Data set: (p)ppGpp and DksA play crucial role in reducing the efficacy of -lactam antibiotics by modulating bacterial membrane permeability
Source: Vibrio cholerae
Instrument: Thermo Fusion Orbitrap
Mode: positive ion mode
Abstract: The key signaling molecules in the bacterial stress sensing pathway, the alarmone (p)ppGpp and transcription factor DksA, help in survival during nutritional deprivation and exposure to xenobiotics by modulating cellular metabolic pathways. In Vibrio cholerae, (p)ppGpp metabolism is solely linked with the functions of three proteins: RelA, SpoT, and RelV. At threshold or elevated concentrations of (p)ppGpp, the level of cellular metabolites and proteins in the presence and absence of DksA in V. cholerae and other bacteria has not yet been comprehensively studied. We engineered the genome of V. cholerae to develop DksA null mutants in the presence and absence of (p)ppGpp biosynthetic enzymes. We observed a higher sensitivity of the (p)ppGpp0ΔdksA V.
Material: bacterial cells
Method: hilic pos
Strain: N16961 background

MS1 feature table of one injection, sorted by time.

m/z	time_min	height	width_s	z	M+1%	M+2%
468.390	19.60	7.6e4	9	1	26	-
540.447	19.60	7.5e4	9	1	32	-
584.473	19.60	7.2e4	9	1	26	-
343.296	19.60	7.1e4	9	1	28	-
600.468	19.60	6.2e4	9	1	33	-
432.238	19.60	5.9e4	9	1	27	-
424.363	19.60	5.9e4	9	-	-	-
205.086	19.60	5.2e4	11	-	-	-
628.500	19.60	4.9e4	9	1	37	-
169.134	19.60	4.6e4	25	-	-	-
546.400	19.60	4.5e4	7	-	-	-
590.426	19.60	3.5e4	9	-	-	-
473.265	19.60	3.4e4	9	-	-	-
672.526	19.60	3.3e4	9	1	41	-
415.212	19.60	2.8e4	11	-	-	-
634.453	19.60	2.5e4	9	-	-	-
346.277	19.60	2.4e4	9	-	-	-
238.180	19.60	2.4e4	12	-	-	-
716.552	19.60	2.2e4	9	-	-	-
278.175	19.60	2.2e4	11	-	-	-
678.479	19.60	2.1e4	7	-	-	-
503.334	19.60	2.1e4	7	-	-	-
210.185	19.60	1.9e4	12	-	-	-
458.348	19.60	1.8e4	9	-	-	-
620.438	19.60	1.4e4	11	-	-	-
403.233	19.60	1.4e4	7	-	-	-
288.253	19.60	1.4e4	12	-	-	-
576.411	19.60	1.4e4	7	-	-	-
760.579	19.60	1.3e4	7	-	-	-
294.206	19.60	8.3e3	11	-	-	-
269.248	19.60	6.2e3	105	-	-	-
113.082	19.60	6.2e3	71	-	-	-
452.395	19.63	7.5e4	9	1	24	-
394.353	19.63	6.3e4	9	1	22	-
293.175	19.63	5.6e4	11	-	-	-
371.327	19.63	3.8e4	9	-	-	-
408.368	19.63	3.6e4	9	-	-	-
343.154	19.63	3.4e4	9	-	-	-
163.075	19.63	3.3e4	9	-	-	-
307.190	19.63	3.3e4	9	-	-	-
208.170	19.63	3.2e4	11	-	-	-
380.337	19.63	3.1e4	9	-	-	-
502.374	19.63	2.9e4	9	-	-	-
381.110	19.63	2.7e4	7	-	-	-
150.113	19.63	2.6e4	117	-	-	-
360.181	19.63	2.0e4	9	-	-	-
237.196	19.63	1.8e4	11	-	-	-
223.096	19.63	1.8e4	12	-	-	-
306.300	19.63	1.7e4	16	-	-	-
364.342	19.63	1.7e4	12	-	-	-
209.165	19.63	1.7e4	12	-	-	-
428.337	19.63	1.6e4	11	-	-	-
331.131	19.63	1.5e4	9	-	-	-
399.358	19.63	1.4e4	9	-	-	-
458.384	19.63	1.3e4	7	-	-	-
316.285	19.63	1.2e4	7	-	-	-
272.258	19.63	1.1e4	18	-	-	-
414.321	19.63	1.1e4	7	-	-	-
313.143	19.63	1.1e4	7	-	-	-
174.077	19.63	6.6e3	20	-	-	-
149.060	19.66	4.3e4	9	-	-	-
315.123	19.66	4.2e4	11	-	-	-
332.149	19.66	4.1e4	9	-	-	-
353.079	19.66	4.0e4	11	1	25	-
352.321	19.66	2.2e4	11	-	-	-
318.206	19.66	2.0e4	7	-	-	-
402.956	19.66	1.9e4	11	-	-	-
507.228	19.66	1.7e4	9	-	-	-
191.104	19.66	1.7e4	44	-	-	-
335.014	19.66	1.7e4	7	-	-	-
88.022	19.66	1.6e4	9	-	-	-
176.093	19.66	1.6e4	43	-	-	-
425.305	19.66	1.4e4	14	-	-	-
148.025	19.66	1.4e4	11	-	-	-
300.290	19.66	1.2e4	9	-	-	-
336.326	19.66	1.2e4	7	-	-	-
223.969	19.66	1.0e4	7	-	-	-
269.027	19.66	9.7e3	9	-	-	-
124.087	19.66	8.5e3	39	-	-	-
361.981	19.66	8.3e3	11	-	-	-
134.071	19.66	7.4e3	25	-	-	-
320.316	19.66	7.4e3	41	-	-	-
239.149	19.66	6.1e3	11	-	-	-
356.352	19.69	7.6e4	16	1	21	-
338.342	19.69	6.6e4	18	1	26	-
251.981	19.69	6.4e4	16	-	-	-
367.238	19.69	6.3e4	12	1	24	-
384.347	19.69	5.2e4	18	1	27	-
394.308	19.69	4.7e4	14	1	23	-
429.240	19.69	3.9e4	14	1	35	-
388.342	19.69	3.8e4	14	1	23	-
409.272	19.69	3.5e4	16	-	-	-
414.405	19.69	3.4e4	14	1	22	-
422.303	19.69	2.7e4	20	1	29	-
253.980	19.69	2.4e4	20	-	-	-
404.956	19.69	1.6e4	11	-	-	-
263.249	19.69	8.4e3	87	-	-	-
133.134	19.69	5.8e3	59	-	-	-
125.107	19.72	3.9e4	20	-	-	-
174.160	19.72	2.6e4	156	-	-	-
442.400	19.72	1.6e4	16	-	-	-
224.107	19.72	1.3e4	9	-	-	-
384.772	19.72	1.2e4	16	-	-	-
97.076	19.72	9.1e3	52	-	-	-
399.347	19.72	8.3e3	20	-	-	-
110.071	19.72	6.8e3	62	-	-	-
98.060	19.72	6.0e3	36	-	-	-
457.272	19.75	1.2e4	27	-	-	-
235.123	19.75	1.2e4	7	-	-	-
122.097	19.75	9.2e3	21	-	-	-
243.183	19.75	9.0e3	9	-	-	-
113.071	19.75	6.9e3	39	-	-	-
114.066	19.75	6.5e3	23	-	-	-
531.408	19.78	3.7e4	16	1	33	-
98.071	19.78	1.5e4	52	-	-	-
447.347	19.78	1.2e4	12	-	-	-
569.364	19.78	1.2e4	16	-	-	-
156.138	19.78	7.6e3	16	-	-	-
465.334	19.78	7.1e3	12	-	-	-
353.222	19.81	4.8e4	14	1	31	-
427.378	19.81	1.7e4	27	-	-	-
444.405	19.81	1.7e4	20	-	-	-
170.154	19.81	1.3e4	21	-	-	-
408.723	19.81	7.9e3	108	-	-	-
181.170	19.84	7.7e4	18	1	14	-
226.821	19.84	2.5e4	105	-	-	-
462.361	19.84	1.8e4	18	-	-	-
169.076	19.84	1.3e4	14	-	-	-
269.099	19.84	1.1e4	30	-	-	-
318.843	19.84	1.1e4	172	-	-	-
292.793	19.84	7.7e3	73	-	-	-
690.507	19.84	7.5e3	25	-	-	-
546.653	19.84	6.0e3	23	-	-	-
584.609	19.84	5.7e3	11	-	-	-
152.888	19.87	8.6e3	94	-	-	-
308.772	19.87	8.4e3	85	-	-	-
334.790	19.87	6.8e3	64	-	-	-
450.721	19.87	6.5e3	48	-	-	-
288.290	19.90	2.6e4	25	1	20	-
223.217	19.90	1.8e4	12	-	-	-
483.291	19.90	9.8e3	25	-	-	-
70.065	19.90	6.0e3	11	-	-	-
544.656	19.90	6.0e3	18	-	-	-
195.186	19.93	8.2e4	12	1	15	-
237.233	19.93	2.2e4	11	-	-	-
302.751	19.93	2.0e4	114	-	-	-
209.201	19.93	1.6e4	14	-	-	-
708.511	19.93	7.9e3	12	-	-	-
556.370	19.93	7.3e3	12	-	-	-
574.469	19.93	7.1e3	21	-	-	-
366.725	19.93	6.7e3	78	-	-	-
663.454	19.95	8.7e4	21	1	48	11
721.507	19.95	6.7e4	20	1	55	12
139.123	19.95	3.7e4	30	-	-	-
153.139	19.95	2.0e4	28	-	-	-
560.471	19.95	8.5e3	16	-	-	-
388.720	19.95	6.8e3	48	-	-	-
137.107	19.95	6.4e3	28	-	-	-
515.413	19.98	4.8e4	21	1	29	-
701.410	19.98	3.2e4	20	1	46	-
167.154	19.98	2.5e4	23	-	-	-
326.738	19.98	1.9e4	92	-	-	-
537.395	19.98	9.8e3	23	-	-	-
286.777	19.98	8.0e3	85	-	-	-
562.627	19.98	8.0e3	55	-	-	-
534.559	19.98	6.6e3	50	-	-	-
274.274	20.01	2.1e4	18	-	-	-
368.723	20.01	1.0e4	87	-	-	-
118.094	20.01	6.1e3	34	-	-	-
101.096	20.01	6.0e3	21	-	-	-
573.466	20.04	1.8e4	21	-	-	-
168.862	20.04	1.7e4	774	-	-	-
600.520	20.04	1.1e4	18	-	-	-
202.180	20.07	4.0e4	41	-	-	-
684.203	20.07	2.5e4	39	1	62	40
204.226	20.07	1.0e4	44	-	-	-
484.653	20.07	7.4e3	55	-	-	-
111.092	20.10	1.7e4	46	-	-	-
199.192	20.10	7.2e3	87	-	-	-
300.753	20.13	2.0e4	114	-	-	-
390.660	20.13	9.5e3	133	-	-	-
269.814	20.13	7.8e3	91	-	-	-
612.182	20.13	6.5e3	18	-	-	-
351.330	20.13	6.1e3	9	-	-	-
221.138	20.13	5.9e3	39	-	-	-
244.792	20.16	2.8e4	117	-	-	-
320.722	20.16	1.3e4	107	-	-	-
628.551	20.16	1.2e4	25	1	45	-
424.697	20.16	8.8e3	78	-	-	-
242.795	20.19	3.4e4	123	-	-	-
163.123	20.19	1.8e4	20	-	-	-
410.720	20.19	8.4e3	67	-	-	-
221.111	20.22	3.1e4	14	-	-	-
758.222	20.22	2.4e4	39	-	-	-
759.222	20.22	1.9e4	41	1	61	33
304.300	20.22	1.3e4	78	-	-	-
402.668	20.22	1.0e4	98	-	-	-
314.788	20.22	1.0e4	62	-	-	-
426.694	20.22	8.7e3	103	-	-	-
283.225	20.22	6.5e3	39	-	-	-
235.190	20.22	6.1e3	55	-	-	-
520.629	20.22	5.8e3	36	-	-	-
144.138	20.25	1.7e4	50	-	-	-
378.681	20.25	1.0e4	119	-	-	-
284.779	20.25	8.9e3	83	-	-	-
558.585	20.25	7.5e3	48	-	-	-
316.727	20.28	2.3e4	123	-	-	-
324.740	20.28	2.2e4	123	-	-	-
832.240	20.28	1.2e4	36	1	71	-
364.733	20.28	9.7e3	46	-	-	-
246.790	20.28	8.9e3	107	-	-	-
366.731	20.28	7.6e3	69	-	-	-
645.464	20.28	6.6e3	21	-	-	-
394.655	20.28	6.4e3	52	-	-	-
352.762	20.28	6.4e3	147	-	-	-
244.264	20.28	6.2e3	16	-	-	-
500.627	20.28	5.8e3	53	-	-	-
400.671	20.31	1.7e4	99	-	-	-
382.699	20.31	1.6e4	76	-	-	-
398.673	20.31	1.6e4	78	-	-	-
392.658	20.31	1.2e4	78	-	-	-
536.604	20.31	7.3e3	71	-	-	-
219.174	20.31	6.6e3	7	-	-	-
329.770	20.31	5.7e3	27	-	-	-
94.930	20.34	8.8e4	850	-	-	-
376.684	20.34	1.6e4	96	-	-	-
656.582	20.34	1.1e4	34	-	-	-
114.066	20.34	7.6e3	12	-	-	-
360.709	20.34	7.3e3	99	-	-	-
474.603	20.34	7.0e3	92	-	-	-
304.748	20.37	9.9e3	119	-	-	-
834.239	20.37	7.8e3	30	-	-	-
677.512	20.37	5.7e3	25	-	-	-
258.279	20.40	2.9e4	12	-	-	-
318.725	20.40	2.5e4	124	-	-	-
386.694	20.40	1.0e4	98	-	-	-
380.707	20.40	8.0e3	64	-	-	-
458.629	20.43	1.0e4	115	-	-	-
228.818	20.46	1.8e4	128	-	-	-
460.626	20.46	8.8e3	83	-	-	-
384.696	20.52	1.9e4	87	-	-	-
268.238	20.52	1.5e4	14	-	-	-
450.616	20.52	8.3e3	82	-	-	-
343.746	20.52	8.2e3	71	-	-	-
84.081	20.52	6.9e3	266	-	-	-
684.614	20.52	6.9e3	21	-	-	-
249.196	20.52	6.9e3	11	-	-	-
186.222	20.52	6.7e3	12	-	-	-
98.060	20.52	5.8e3	25	-	-	-
137.107	20.55	6.5e3	51	-	-	-
334.112	20.58	2.1e4	12	-	-	-
327.772	20.58	7.3e3	66	-	-	-
374.686	20.61	1.1e4	112	-	-	-
227.212	20.61	9.3e3	11	-	-	-
104.992	20.61	7.6e3	23	-	-	-
584.474	20.61	5.7e3	21	-	-	-
254.223	20.64	2.9e4	16	-	-	-
247.181	20.64	1.6e4	18	-	-	-
512.577	20.67	6.1e3	52	-	-	-
215.223	20.69	2.0e4	154	-	-	-
213.196	20.69	1.8e4	18	-	-	-
328.736	20.72	7.4e3	64	-	-	-
237.196	20.72	6.4e3	16	-	-	-
436.647	20.72	6.3e3	30	-	-	-
240.207	20.75	2.5e4	20	-	-	-
434.642	20.75	6.2e3	27	-	-	-
104.107	20.75	5.7e3	27	-	-	-
532.562	20.78	7.9e3	98	-	-	-
684.614	20.78	6.5e3	28	-	-	-
130.159	20.81	9.8e4	34	1	10	-
157.170	20.81	6.8e3	28	-	-	-
298.062	20.81	6.3e3	25	-	-	-
112.051	20.84	6.4e3	30	-	-	-
586.510	20.84	6.2e3	9	-	-	-
226.191	20.87	5.7e4	28	1	12	-
212.118	20.87	1.0e4	27	-	-	-
185.165	20.90	2.3e4	36	-	-	-
182.190	20.96	1.8e4	16	-	-	-
306.243	20.99	1.0e4	163	-	-	-
212.176	21.02	2.5e4	34	-	-	-
663.435	21.05	6.5e3	90	-	-	-
206.154	21.08	8.9e3	34	-	-	-
474.268	21.08	8.4e3	20	-	-	-
155.154	21.11	1.0e4	37	-	-	-
425.663	21.11	7.5e3	115	-	-	-
282.279	21.11	6.8e3	89	-	-	-
199.206	21.14	7.4e3	50	-	-	-
768.307	21.14	5.9e3	32	-	-	-
719.396	21.17	8.1e3	126	-	-	-
192.175	21.20	8.5e3	46	-	-	-
139.123	21.20	7.6e3	53	-	-	-
659.440	21.23	7.7e3	85	-	-	-
157.134	21.26	7.0e3	43	-	-	-
766.310	21.26	5.9e3	25	-	-	-
723.391	21.26	5.8e3	9	-	-	-
246.160	21.29	8.0e3	46	-	-	-
627.492	21.29	6.9e3	66	-	-	-
372.319	21.29	5.7e3	25	-	-	-
629.490	21.32	7.3e3	147	-	-	-
137.107	21.32	6.5e3	51	-	-	-
179.064	21.32	6.2e3	73	-	-	-
184.181	21.35	8.7e3	96	-	-	-
614.484	21.35	8.1e3	28	-	-	-
86.060	21.35	7.0e3	126	-	-	-
461.057	21.35	5.9e3	18	-	-	-
198.160	21.37	7.8e3	66	-	-	-
674.406	21.37	7.3e3	83	-	-	-
342.683	21.37	6.9e3	66	-	-	-
415.212	21.43	4.9e4	11	1	31	-
178.123	21.43	4.7e4	64	1	11	-
192.138	21.43	2.2e4	46	-	-	-
434.313	21.43	1.1e4	30	-	-	-
376.260	21.43	1.1e4	39	-	-	-
191.118	21.46	6.5e3	75	-	-	-
432.238	21.49	9.2e4	11	1	28	-
453.168	21.49	7.4e4	9	-	-	-
512.564	21.55	6.3e3	21	-	-	-
570.458	21.58	5.9e3	43	-	-	-
768.307	21.61	7.8e3	32	-	-	-
218.154	21.61	6.0e3	64	-	-	-
971.172	21.61	5.7e3	21	-	-	-
101.107	21.67	1.0e4	112	-	-	-
143.118	21.70	8.1e4	122	1	9	-
932.271	21.70	5.9e3	12	-	-	-
267.172	21.76	6.4e3	16	-	-	-
453.168	21.79	2.8e4	14	-	-	-
433.242	21.79	1.1e4	28	-	-	-
136.105	21.79	6.4e3	21	-	-	-
357.240	21.79	6.2e3	46	-	-	-
123.941	21.79	6.1e3	20	-	-	-
934.269	21.79	5.9e3	21	-	-	-
361.981	21.79	5.7e3	44	-	-	-
184.144	21.82	5.1e4	135	1	12	-
403.697	21.82	6.7e3	59	-	-	-
583.510	21.82	6.0e3	28	-	-	-
329.765	21.85	7.9e3	105	-	-	-
721.393	21.85	6.6e3	99	-	-	-
994.099	21.85	5.8e3	39	-	-	-
448.687	21.88	6.6e3	37	-	-	-
145.134	21.88	6.6e3	90	-	-	-
976.128	21.88	6.1e3	28	-	-	-
178.134	21.91	1.5e4	27	-	-	-
101.096	21.91	6.0e3	16	-	-	-
84.081	21.94	6.0e3	34	-	-	-
221.138	21.94	5.8e3	51	-	-	-
133.086	21.94	5.8e3	16	-	-	-
367.705	21.97	5.9e3	105	-	-	-
888.415	22.00	6.4e3	14	-	-	-
464.661	22.11	6.3e3	87	-	-	-
128.143	22.14	2.3e4	32	-	-	-
871.481	22.14	5.9e3	9	-	-	-
290.269	22.17	6.1e3	76	-	-	-
436.634	22.17	5.8e3	14	-	-	-
329.173	22.23	6.1e3	53	-	-	-
964.220	22.26	6.0e3	27	-	-	-
376.260	22.29	7.0e3	39	-	-	-
614.450	22.29	6.6e3	46	-	-	-
330.949	22.29	6.2e3	90	-	-	-
512.564	22.35	5.8e3	21	-	-	-
886.493	22.38	6.3e3	11	-	-	-
674.406	22.44	6.4e3	23	-	-	-
467.168	22.50	5.7e3	21	-	-	-
117.114	22.56	6.8e3	16	-	-	-
372.658	22.56	6.6e3	14	-	-	-
86.060	22.56	6.4e3	27	-	-	-
415.212	22.71	7.0e4	7	-	-	-
376.260	22.71	1.6e4	7	-	-	-
